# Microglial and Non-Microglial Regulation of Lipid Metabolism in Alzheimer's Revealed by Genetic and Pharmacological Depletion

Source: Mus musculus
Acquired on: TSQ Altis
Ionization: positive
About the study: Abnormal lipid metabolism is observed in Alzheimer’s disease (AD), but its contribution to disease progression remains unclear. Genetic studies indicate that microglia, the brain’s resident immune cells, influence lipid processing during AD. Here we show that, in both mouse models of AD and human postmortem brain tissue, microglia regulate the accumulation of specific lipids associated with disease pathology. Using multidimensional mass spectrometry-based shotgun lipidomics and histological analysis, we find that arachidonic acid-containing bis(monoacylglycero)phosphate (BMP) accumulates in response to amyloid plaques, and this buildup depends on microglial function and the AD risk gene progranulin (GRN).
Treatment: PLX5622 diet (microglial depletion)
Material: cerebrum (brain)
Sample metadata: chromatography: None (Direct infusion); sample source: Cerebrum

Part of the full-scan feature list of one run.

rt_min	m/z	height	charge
0.30	519.1	1.7e5	-
0.30	560.6	1.5e5	-
0.32	568.8	1.4e5	-
0.32	513.7	1.1e5	-
0.33	994.4	2.1e5	-
0.35	614.1	2.2e5	-
0.37	626.1	1.9e5	-
0.37	569.9	1.5e5	-
0.38	584.8	2.1e5	-
0.38	616.2	1.9e5	-
0.38	607.1	1.9e5	-
0.38	556.9	1.7e5	-
0.40	543.5	2.0e5	-
0.40	580.8	1.8e5	-
0.42	953.4	2.2e5	-
0.42	989.3	2.1e5	-
0.42	922.3	2.1e5	-
0.42	893.9	2.1e5	-
0.42	585.8	2.0e5	-
0.43	872.2	2.1e5	-
0.43	923.4	2.1e5	-
0.43	604.6	2.0e5	-
0.43	973.5	1.9e5	-
0.43	598.2	1.7e5	-
0.43	620.2	1.7e5	-
0.43	650.0	1.3e5	-
0.45	953.0	2.1e5	-
0.45	909.1	2.1e5	-
0.45	983.9	1.9e5	-
0.45	974.1	1.9e5	-
0.45	706.8	1.9e5	-
0.45	596.3	1.8e5	-
0.45	558.8	1.8e5	-
0.45	567.1	1.7e5	-
0.45	591.9	1.5e5	-
0.47	661.0	2.2e5	-
0.47	966.0	2.2e5	-
0.47	685.5	1.9e5	-
0.48	591.2	1.9e5	-
0.48	635.9	1.3e5	-
0.50	613.2	2.1e5	-
0.50	534.2	1.9e5	-
0.50	566.3	1.8e5	-
0.50	715.0	1.7e5	-
0.52	903.2	2.1e5	-
0.52	662.3	1.6e5	-
0.52	576.4	1.6e5	-
0.52	610.3	1.5e5	-
0.53	600.7	2.1e5	-
0.53	666.5	1.7e5	-
0.55	945.4	2.1e5	-
0.55	586.7	1.6e5	-
0.55	522.5	1.4e5	-
0.58	976.7	2.2e5	-
0.58	964.5	2.1e5	-
0.58	559.5	2.1e5	-
0.58	579.7	1.9e5	-
0.58	583.7	1.4e5	-
0.60	925.3	2.2e5	-
0.60	597.3	1.9e5	-
0.62	605.1	1.7e5	-
0.62	607.4	1.7e5	-
0.62	610.9	1.6e5	-
0.62	612.6	1.4e5	-
0.63	920.0	2.1e5	-
0.63	686.7	2.0e5	-
0.63	950.0	1.8e5	-
0.63	642.9	1.8e5	1
0.63	640.4	1.4e5	-
0.63	597.7	1.4e5	-
0.63	588.3	1.2e5	-
0.65	887.2	2.2e5	-
0.65	886.4	2.0e5	-
0.65	664.5	1.7e5	-
0.65	566.0	1.6e5	-
0.65	636.3	1.4e5	-
0.67	641.8	1.7e5	-
0.68	906.8	2.1e5	-
0.68	626.4	1.7e5	-
0.68	622.8	1.5e5	-
0.68	652.2	1.5e5	-
0.68	568.7	1.2e5	-
0.70	561.0	2.2e5	-
0.70	587.2	2.2e5	-
0.70	924.5	2.1e5	-
0.70	550.3	2.1e5	-
0.70	553.2	2.1e5	-
0.70	592.4	1.8e5	-
0.70	624.8	1.7e5	-
0.70	560.1	1.7e5	-
0.70	522.1	1.5e5	-
0.72	618.6	2.2e5	-
0.72	919.2	2.1e5	-
0.72	575.7	2.1e5	-
0.72	659.2	1.9e5	-
0.72	985.9	1.8e5	-
0.72	588.6	1.7e5	-
0.72	554.2	1.5e5	-
0.73	973.4	2.2e5	-
0.73	934.1	2.0e5	-
0.73	649.1	2.0e5	-
0.73	606.9	1.6e5	-
0.73	564.6	1.5e5	-
0.73	581.3	1.5e5	-
0.73	567.9	1.4e5	-
0.75	637.9	2.0e5	-
0.75	612.0	1.7e5	-
0.77	908.0	2.0e5	-
0.77	666.3	1.7e5	-
0.77	578.2	1.5e5	-
0.78	864.2	2.2e5	-
0.80	978.8	2.2e5	-
0.80	966.2	2.0e5	-
0.80	598.4	2.0e5	-
0.80	542.2	1.9e5	-
0.80	624.1	1.8e5	-
0.80	656.0	1.6e5	-
0.82	661.9	2.1e5	-
0.82	660.1	2.0e5	-
0.82	923.2	2.0e5	-
0.82	689.9	1.8e5	-
0.82	640.0	1.6e5	-
0.82	557.2	1.5e5	-
0.82	523.3	1.3e5	-
0.83	639.0	2.2e5	-
0.83	941.1	1.9e5	-
0.83	522.2	1.4e5	-
0.83	568.3	1.1e5	-
0.85	605.9	2.0e5	-
0.85	667.9	1.9e5	-
0.85	590.9	1.5e5	-
0.85	644.1	1.5e5	-
0.87	887.3	2.1e5	-
0.87	932.6	2.1e5	-
0.87	995.2	2.1e5	-
0.87	658.6	2.0e5	-
0.87	602.6	1.9e5	-
0.87	614.5	1.8e5	-
0.87	635.1	1.5e5	-
0.87	588.2	1.5e5	-
0.87	607.9	1.3e5	-
0.89	605.0	1.6e5	-
0.89	948.9	1.3e5	-
0.89	511.8	9.1e4	-
0.90	959.1	2.2e5	-
0.90	565.4	2.0e5	-
0.90	921.4	1.9e5	-
0.90	965.3	1.9e5	-
0.90	644.6	1.7e5	-
0.90	542.7	1.6e5	-
0.90	907.0	1.6e5	-
0.92	893.4	2.2e5	-
0.92	591.4	2.1e5	-
0.92	655.7	2.0e5	-
0.92	610.8	1.8e5	-
0.92	583.4	1.7e5	-
0.92	585.5	1.5e5	-
0.92	553.6	1.3e5	-
0.94	532.4	2.0e5	-
0.94	522.9	1.2e5	-
0.95	936.1	2.2e5	-
0.95	944.2	2.2e5	-
0.95	960.5	2.0e5	-
0.95	927.0	2.0e5	-
0.95	955.2	2.0e5	-
0.95	558.6	1.7e5	-
0.95	650.8	1.7e5	-
0.95	508.8	1.6e5	-
0.95	554.8	1.1e5	-
0.97	964.9	2.2e5	-
0.97	962.3	2.2e5	-
0.97	931.3	2.1e5	-
0.97	930.3	2.1e5	-
0.97	907.8	2.0e5	-
0.97	630.5	2.0e5	-
0.97	966.7	1.9e5	-
0.97	572.8	1.8e5	-
0.97	544.1	1.8e5	-
0.97	980.5	1.7e5	-
0.97	584.4	1.7e5	-
0.97	650.0	1.5e5	-
0.97	521.5	1.3e5	-
0.99	611.6	2.2e5	-
0.99	857.1	2.2e5	-
0.99	891.8	2.0e5	-
0.99	982.0	2.0e5	-
0.99	660.6	1.8e5	-
1.00	990.5	2.1e5	-
1.00	912.0	2.0e5	-
1.00	934.1	2.0e5	-
1.00	629.1	1.8e5	-
5.02	684.7	1.7e5	-
5.05	875.0	2.1e5	-
5.06	918.0	2.0e5	-
5.06	613.2	2.0e5	-
5.06	600.8	1.6e5	-
5.06	987.8	1.1e5	-
5.09	909.6	2.1e5	-
5.09	830.1	2.0e5	-
5.10	953.9	2.2e5	-
5.10	993.1	1.9e5	-
5.10	648.0	1.8e5	-
5.10	714.3	1.8e5	-
5.10	628.4	1.5e5	-
5.10	608.8	1.5e5	-
5.12	988.4	2.1e5	-
5.12	649.6	1.8e5	-
5.12	611.3	1.7e5	-
5.12	619.8	1.3e5	-
5.13	978.5	2.0e5	-
5.13	960.9	2.0e5	-
5.13	665.8	1.5e5	-
5.13	626.4	1.4e5	-
5.14	963.4	2.0e5	-
5.14	893.4	1.8e5	-
5.14	645.9	1.6e5	-
5.14	642.5	1.3e5	-
5.16	905.7	2.0e5	-
5.16	924.8	1.9e5	-
5.16	705.7	1.8e5	-
5.16	639.8	1.7e5	-
5.16	643.1	1.3e5	-
5.16	606.3	1.2e5	-
5.17	966.8	2.0e5	1
5.17	958.0	1.9e5	-
5.17	881.8	1.8e5	-
5.17	663.8	1.7e5	-
5.17	685.9	1.6e5	-
5.17	655.0	1.6e5	-
5.17	620.7	1.1e5	-
5.18	873.9	1.9e5	-
5.18	635.1	1.4e5	-
5.20	995.9	2.0e5	-
5.20	662.9	1.9e5	-
5.20	925.9	1.8e5	-
5.20	895.8	1.7e5	-
5.20	629.0	1.6e5	-
5.21	926.5	2.1e5	-
5.21	944.7	2.1e5	-
5.21	959.9	2.0e5	-
5.21	611.7	1.9e5	-
5.21	985.8	1.9e5	-
5.21	941.9	1.9e5	-
5.21	984.9	1.8e5	-
5.21	903.2	1.7e5	-
5.21	604.8	1.6e5	-
5.21	644.6	1.4e5	-
5.21	656.2	1.3e5	-
5.22	894.2	2.2e5	-
5.22	872.3	2.1e5	-
5.22	603.3	2.0e5	-
5.22	932.1	1.9e5	-
5.22	616.4	1.6e5	-
5.22	952.4	1.4e5	-
5.24	934.8	2.2e5	-
5.24	956.1	1.9e5	-
5.24	965.6	1.9e5	-
5.24	659.7	1.7e5	-
5.24	921.2	1.6e5	-
5.24	671.5	1.5e5	-
5.25	995.4	2.0e5	-
5.25	619.2	1.9e5	-
5.25	621.7	1.6e5	-
5.25	963.6	1.6e5	-
5.26	943.7	2.1e5	-
5.26	939.2	1.8e5	-
5.26	684.8	1.7e5	-
5.26	715.7	1.6e5	-
5.26	656.9	1.5e5	-
5.28	930.1	1.6e5	-
5.28	631.9	1.4e5	-
5.29	875.4	2.1e5	-
5.29	953.6	1.7e5	-
5.30	718.0	2.1e5	-
5.30	947.5	1.7e5	-
5.30	720.2	1.7e5	-
5.30	920.0	1.7e5	-
5.32	889.3	2.0e5	-
5.32	963.9	2.0e5	-
5.32	672.3	1.9e5	-
5.33	601.8	2.1e5	-
5.33	990.8	1.9e5	-
5.33	943.0	1.8e5	-
5.33	948.8	1.7e5	-
5.33	997.5	1.7e5	-
5.33	935.3	1.7e5	-
5.33	640.7	1.4e5	-
5.34	965.9	1.8e5	-
5.34	649.8	1.4e5	-
5.36	707.8	2.2e5	-
5.36	955.6	2.1e5	-
5.36	932.3	1.9e5	-
5.36	641.8	1.9e5	-
5.36	952.0	1.8e5	-
5.36	609.6	1.5e5	-
5.37	949.8	1.8e5	-
5.37	985.5	1.8e5	-
5.37	975.9	1.7e5	-
5.37	618.5	1.5e5	-
5.37	610.8	1.5e5	-
5.38	906.2	2.2e5	-
5.38	942.6	2.1e5	-
5.38	923.2	2.1e5	-
5.38	974.3	2.0e5	1
5.38	962.7	2.0e5	-
5.38	938.6	1.9e5	-
5.38	713.9	1.8e5	-
5.38	620.6	1.4e5	-
5.40	979.6	1.9e5	-
5.40	986.9	1.9e5	-
5.40	660.6	1.6e5	-
5.41	641.2	2.0e5	-
5.41	638.0	1.6e5	-
5.41	868.0	1.6e5	-
5.41	646.0	1.5e5	-
5.42	909.9	2.2e5	-
5.42	638.8	2.0e5	-
5.42	721.7	1.9e5	-
5.42	923.9	1.9e5	-
5.42	928.1	1.9e5	-
5.42	887.9	1.9e5	-
5.42	995.7	1.8e5	-
5.42	659.6	1.8e5	-
5.42	662.8	1.7e5	-
5.42	607.1	1.6e5	-
5.42	911.2	1.4e5	-
5.44	931.1	2.1e5	-
5.44	993.9	2.0e5	-
5.44	956.0	1.8e5	-
5.44	978.7	1.7e5	-
5.44	664.6	1.6e5	-
5.44	997.9	1.5e5	-
5.44	663.2	1.5e5	-
5.44	650.8	1.2e5	-
5.45	649.0	2.2e5	-
5.45	613.4	2.0e5	-
5.45	986.1	1.9e5	-
5.45	918.1	1.6e5	-
5.45	639.9	1.5e5	-
5.46	936.3	1.8e5	-
5.48	976.4	2.2e5	-
5.48	933.2	2.2e5	-
5.48	936.8	2.1e5	-
5.48	661.8	1.9e5	-
5.48	975.5	1.8e5	-
5.48	686.0	1.7e5	-
5.48	908.2	1.6e5	-
5.48	614.8	1.5e5	-
5.48	671.1	1.3e5	-
5.49	905.1	2.2e5	-
5.49	667.1	2.1e5	-
5.49	958.8	2.1e5	-
5.49	998.8	2.0e5	-
5.49	922.2	1.9e5	-
5.49	888.3	1.9e5	-
5.49	678.2	1.7e5	-
5.49	991.2	1.3e5	-
5.50	635.8	1.7e5	-
5.50	612.8	1.5e5	-
5.52	991.8	2.2e5	-
5.52	659.3	2.0e5	-
5.52	659.9	2.0e5	-
5.52	974.8	1.9e5	-
5.52	966.9	1.8e5	-
5.52	605.9	1.2e5	-
5.53	627.5	2.2e5	-
5.53	918.5	2.2e5	-
5.53	963.4	1.9e5	-
5.53	945.0	1.8e5	-
5.53	874.0	1.5e5	-
5.53	606.6	1.2e5	-
5.54	942.7	2.0e5	-
5.54	979.1	1.7e5	-
5.56	641.6	2.2e5	-
5.56	973.5	2.1e5	-
5.56	929.5	2.1e5	-
5.56	953.9	1.8e5	-
5.56	670.8	1.6e5	-
5.57	903.2	2.1e5	-
5.57	636.2	1.4e5	-
5.58	720.1	2.2e5	-
5.58	604.1	2.1e5	-
5.60	987.3	2.1e5	-
5.60	978.4	2.1e5	-
5.60	983.2	2.0e5	-
5.60	667.1	1.9e5	-
5.60	642.4	1.6e5	-
5.61	994.8	2.1e5	-
5.61	981.4	2.1e5	-
5.61	668.1	2.0e5	-
5.61	661.8	1.6e5	-
5.61	873.2	1.1e5	-
5.62	605.1	2.1e5	-
5.62	926.8	2.0e5	-
5.62	950.2	1.9e5	-
5.62	610.9	1.6e5	-
5.62	923.0	1.5e5	-
5.64	904.0	1.9e5	-
5.64	875.9	1.8e5	-
5.64	606.3	1.4e5	-
